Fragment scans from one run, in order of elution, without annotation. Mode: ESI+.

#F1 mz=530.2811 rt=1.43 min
<peaks>
1) 91.061/13
2) 100.112/15
3) 103.039/39
4) 119.084/16
5) 157.049/25
6) 179.177/13
7) 189.161/14
8) 203.176/22
9) 233.175/13
10) 244.050/15
11) 261.209/23
12) 269.225/28
13) 281.241/16
14) 330.280/32
15) 389.270/645
16) 459.236/15
17) 471.249/59
18) 477.389/23
19) 495.413/14
20) 513.352/20
21) 513.414/31
22) 518.320/28
23) 530.286/999
</peaks>

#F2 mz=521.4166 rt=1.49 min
<peaks>
1) 86.097/34
2) 104.108/201
3) 105.110/53
4) 124.998/53
5) 184.073/999
6) 185.076/279
7) 338.280/49
8) 391.359/45
9) 444.258/26
10) 467.391/46
11) 485.401/55
12) 503.330/522
13) 503.410/141
14) 521.414/233
</peaks>

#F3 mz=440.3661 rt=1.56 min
<peaks>
1) 81.073/24
2) 88.113/196
3) 95.084/28
4) 102.127/47
5) 109.103/25
6) 145.110/34
7) 175.146/32
8) 221.188/84
9) 251.196/26
10) 271.244/27
11) 275.194/27
12) 275.235/30
13) 277.217/27
14) 279.229/81
15) 293.249/28
16) 303.235/28
17) 307.261/32
18) 311.000/229
19) 313.256/36
20) 321.277/43
21) 328.290/44
22) 339.216/52
23) 351.292/38
24) 361.303/80
25) 363.327/100
26) 367.066/399
27) 369.311/86
28) 369.331/23
29) 377.347/190
30) 381.236/31
31) 387.325/789
32) 404.232/32
33) 405.336/999
34) 423.124/465
35) 423.346/362
36) 440.372/559
</peaks>

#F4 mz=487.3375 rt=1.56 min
<peaks>
1) 59.065/8
2) 133.066/8
3) 159.114/9
4) 160.122/10
5) 207.140/10
6) 237.144/37
7) 245.150/91
8) 247.164/37
9) 261.110/11
10) 263.159/77
11) 265.177/63
12) 265.194/8
13) 273.181/30
14) 276.275/9
15) 282.240/9
16) 292.239/19
17) 319.139/12
18) 367.196/81
19) 368.202/41
20) 368.368/21
21) 392.362/77
22) 398.206/10
23) 398.347/20
24) 398.368/15
25) 406.365/30
26) 406.382/19
27) 410.363/16
28) 416.359/163
29) 427.184/11
30) 434.372/267
31) 434.411/11
32) 438.236/14
33) 443.352/11
34) 452.392/55
35) 470.392/243
36) 487.341/999
</peaks>

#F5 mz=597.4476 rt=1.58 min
<peaks>
1) 59.065/39
2) 104.106/11
3) 163.109/7
4) 184.072/61
5) 185.080/10
6) 219.170/8
7) 319.217/10
8) 368.202/7
9) 468.229/8
10) 496.338/173
11) 497.343/15
12) 498.342/41
13) 535.274/8
14) 535.296/24
15) 537.307/11
16) 562.453/20
17) 579.432/17
18) 579.459/9
19) 580.310/7
20) 580.435/9
21) 597.450/999
</peaks>

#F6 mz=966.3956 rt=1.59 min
<peaks>
1) 459.241/13
2) 496.340/26
3) 518.322/396
4) 519.323/114
5) 520.326/63
6) 521.141/25
7) 544.339/24
8) 594.167/61
9) 638.158/587
10) 656.168/55
11) 966.399/999
</peaks>

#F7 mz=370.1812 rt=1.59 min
<peaks>
1) 71.087/43
2) 85.101/25
3) 89.061/39
4) 121.064/217
5) 133.085/72
6) 136.021/22
7) 139.074/26
8) 141.071/24
9) 142.076/94
10) 148.087/30
11) 149.096/47
12) 157.100/297
13) 164.017/21
14) 165.090/222
15) 185.132/28
16) 203.102/29
17) 203.143/85
18) 209.114/39
19) 219.174/571
20) 227.128/999
21) 353.208/35
22) 353.270/195
</peaks>

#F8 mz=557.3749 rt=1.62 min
<peaks>
1) 59.063/62
2) 89.061/137
3) 90.065/29
4) 133.086/307
5) 134.089/104
6) 177.111/167
7) 178.113/77
8) 221.138/57
9) 241.181/25
10) 265.162/26
11) 283.175/39
12) 327.202/50
13) 328.205/44
14) 371.227/720
15) 372.230/999
16) 380.285/41
17) 391.358/29
18) 392.360/53
19) 458.406/31
20) 468.396/39
21) 486.407/37
22) 499.345/73
23) 504.411/177
24) 522.421/580
25) 539.436/27
26) 540.426/493
27) 557.376/496
</peaks>

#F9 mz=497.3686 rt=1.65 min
<peaks>
1) 86.098/50
2) 104.108/259
3) 105.111/83
4) 125.000/80
5) 166.062/25
6) 184.073/999
7) 185.076/392
8) 258.110/29
9) 313.276/22
10) 314.277/81
11) 420.259/37
12) 479.332/642
13) 495.758/30
</peaks>

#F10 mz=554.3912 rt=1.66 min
<peaks>
1) 104.107/28
2) 184.073/122
3) 478.329/71
4) 496.340/999
5) 554.389/107
</peaks>

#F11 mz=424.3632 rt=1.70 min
<peaks>
1) 89.061/137
2) 133.086/209
3) 151.097/23
4) 177.112/60
5) 195.123/32
6) 239.148/922
7) 407.255/51
8) 407.336/457
9) 424.359/999
</peaks>

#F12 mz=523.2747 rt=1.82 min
<peaks>
1) 86.097/36
2) 104.108/216
3) 105.111/59
4) 125.000/68
5) 166.062/21
6) 184.074/999
7) 185.077/297
8) 258.111/25
9) 340.292/67
10) 446.275/31
11) 505.349/631
12) 521.692/33
</peaks>

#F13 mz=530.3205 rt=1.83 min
<peaks>
1) 171.102/46
2) 239.165/23
3) 257.175/61
4) 389.306/23
5) 427.270/114
6) 513.342/999
</peaks>

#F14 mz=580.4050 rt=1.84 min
<peaks>
1) 104.108/24
2) 184.073/150
3) 504.345/88
4) 522.356/999
5) 580.407/185
</peaks>

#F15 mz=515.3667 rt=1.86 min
<peaks>
1) 235.131/33
2) 237.147/28
3) 247.167/33
4) 265.178/31
5) 273.182/31
6) 291.192/17
7) 295.223/5
8) 301.213/15
9) 303.230/6
10) 319.220/5
11) 321.243/20
12) 416.213/7
13) 434.409/10
14) 444.380/13
15) 444.402/9
16) 458.157/67
17) 459.159/230
18) 462.405/14
19) 480.409/12
20) 498.431/18
21) 515.370/999
</peaks>

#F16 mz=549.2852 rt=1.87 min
<peaks>
1) 59.063/109
2) 119.086/36
3) 120.090/15
4) 125.001/6
5) 133.066/8
6) 184.073/90
7) 185.075/24
8) 229.003/7
9) 235.150/8
10) 263.129/8
11) 264.129/8
12) 397.194/6
13) 398.205/12
14) 412.186/10
15) 435.171/26
16) 437.197/26
17) 489.315/9
18) 490.239/13
19) 505.348/7
20) 508.303/8
21) 531.355/7
22) 531.437/7
23) 532.278/161
24) 547.539/6
25) 549.286/999
</peaks>

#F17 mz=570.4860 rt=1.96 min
<peaks>
1) 89.061/110
2) 133.086/251
3) 177.112/156
4) 221.139/41
5) 265.165/23
6) 283.176/39
7) 327.202/49
8) 371.229/999
9) 511.281/64
10) 553.431/183
</peaks>

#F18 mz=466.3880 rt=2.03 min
<peaks>
1) 95.086/39
2) 121.103/42
3) 145.096/49
4) 161.130/34
5) 163.145/39
6) 165.163/34
7) 173.134/60
8) 185.140/56
9) 189.166/45
10) 207.173/74
11) 209.153/34
12) 261.261/44
13) 277.219/60
14) 279.233/215
15) 301.260/38
16) 315.230/44
17) 319.225/44
18) 319.266/42
19) 321.284/44
20) 327.282/35
21) 329.276/50
22) 335.285/78
23) 343.267/36
24) 346.211/44
25) 347.291/33
26) 377.324/40
27) 385.344/120
28) 387.334/62
29) 389.343/125
30) 395.319/43
31) 395.337/102
32) 403.358/729
33) 413.344/675
34) 431.351/928
35) 449.363/999
36) 466.383/811
</peaks>

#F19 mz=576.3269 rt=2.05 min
<peaks>
1) 88.113/115
2) 119.086/180
3) 133.064/42
4) 235.147/13
5) 243.102/10
6) 263.128/78
7) 307.118/21
8) 397.200/96
9) 411.181/41
10) 433.156/10
11) 531.274/463
12) 576.328/999
</peaks>

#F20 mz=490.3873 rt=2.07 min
<peaks>
1) 83.048/10
2) 85.030/12
3) 100.113/14
4) 147.020/56
5) 148.022/13
6) 175.015/14
7) 242.064/13
8) 244.994/12
9) 315.217/18
10) 321.028/135
11) 322.032/100
12) 336.177/9
13) 377.091/194
14) 378.094/385
15) 430.189/9
16) 433.154/74
17) 434.158/348
18) 437.345/11
19) 447.250/28
20) 455.343/65
21) 473.338/9
22) 473.356/33
23) 490.383/999
</peaks>

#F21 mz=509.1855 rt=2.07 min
<peaks>
1) 104.106/19
2) 105.113/9
3) 124.995/15
4) 129.009/8
5) 159.079/22
6) 175.014/21
7) 184.075/17
8) 205.044/8
9) 215.147/11
10) 223.053/82
11) 241.062/16
12) 243.167/8
13) 271.215/9
14) 279.116/27
15) 284.175/15
16) 321.019/40
17) 321.038/31
18) 323.029/50
19) 323.055/15
20) 324.041/40
21) 335.171/16
22) 378.092/45
23) 379.095/102
24) 380.097/112
25) 397.056/49
26) 427.213/22
27) 435.148/34
28) 436.156/107
29) 436.187/22
30) 453.121/214
31) 468.166/12
32) 491.235/12
33) 491.374/8
34) 492.226/210
35) 507.583/12
36) 509.185/999
</peaks>

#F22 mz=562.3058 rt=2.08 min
<peaks>
1) 74.099/150
2) 95.090/7
3) 119.084/40
4) 133.062/10
5) 137.135/8
6) 159.019/7
7) 217.122/5
8) 251.208/8
9) 411.192/18
10) 433.155/13
11) 441.218/37
12) 473.240/11
13) 473.267/19
14) 489.220/19
15) 502.265/20
16) 502.275/20
17) 502.329/20
18) 509.367/16
19) 527.409/60
20) 531.248/14
21) 531.279/112
22) 532.345/30
23) 532.369/12
24) 545.260/8
25) 545.277/31
26) 545.393/12
27) 545.409/12
28) 545.431/36
29) 562.309/999
</peaks>

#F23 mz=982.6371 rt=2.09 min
<peaks>
1) 452.373/999
2) 473.262/59
3) 532.337/819
4) 533.343/55
5) 534.348/53
6) 544.339/24
</peaks>

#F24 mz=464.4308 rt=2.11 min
<peaks>
1) 88.113/51
2) 155.014/30
3) 171.138/194
4) 173.021/33
5) 292.300/999
6) 303.191/25
7) 310.313/751
8) 327.055/23
9) 345.213/61
10) 383.331/51
11) 390.277/149
12) 401.348/36
13) 404.242/31
14) 405.304/31
15) 411.325/45
16) 429.336/92
17) 446.303/541
18) 447.347/61
19) 462.847/26
20) 464.430/53
</peaks>

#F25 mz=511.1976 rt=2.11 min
<peaks>
1) 86.098/19
2) 104.109/95
3) 105.112/29
4) 125.001/29
5) 184.073/508
6) 185.076/151
7) 328.293/25
8) 434.269/12
9) 455.136/465
10) 493.348/288
11) 511.198/999
</peaks>

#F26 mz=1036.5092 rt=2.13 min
<peaks>
1) 119.086/35
2) 397.201/62
3) 411.182/33
4) 506.362/40
5) 531.275/999
6) 547.273/21
7) 548.300/450
8) 1036.514/394
</peaks>

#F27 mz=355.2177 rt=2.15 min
<peaks>
1) 295.194/999
2) 313.204/35
3) 355.219/139
</peaks>

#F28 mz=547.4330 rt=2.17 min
<peaks>
1) 59.063/103
2) 146.982/26
3) 263.130/14
4) 341.295/8
5) 342.305/44
6) 343.215/8
7) 364.298/6
8) 403.356/6
9) 415.312/12
10) 415.332/8
11) 427.212/9
12) 433.332/39
13) 443.321/21
14) 465.300/8
15) 487.309/145
16) 488.286/165
17) 493.409/6
18) 511.297/8
19) 511.398/10
20) 511.417/6
21) 515.384/12
22) 529.425/95
23) 530.247/34
24) 530.273/12
25) 530.374/23
26) 531.274/24
27) 547.432/999
</peaks>

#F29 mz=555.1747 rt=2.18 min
<peaks>
1) 404.165/239
2) 421.194/6
3) 555.174/999
</peaks>

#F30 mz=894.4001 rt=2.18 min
<peaks>
1) 521.139/55
2) 594.168/110
3) 638.157/866
4) 656.167/98
5) 894.398/999
</peaks>

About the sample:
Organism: Homo sapiens
Material: postmortem serum
Clinical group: control (non-SIDS death)
Method: positive mode
Data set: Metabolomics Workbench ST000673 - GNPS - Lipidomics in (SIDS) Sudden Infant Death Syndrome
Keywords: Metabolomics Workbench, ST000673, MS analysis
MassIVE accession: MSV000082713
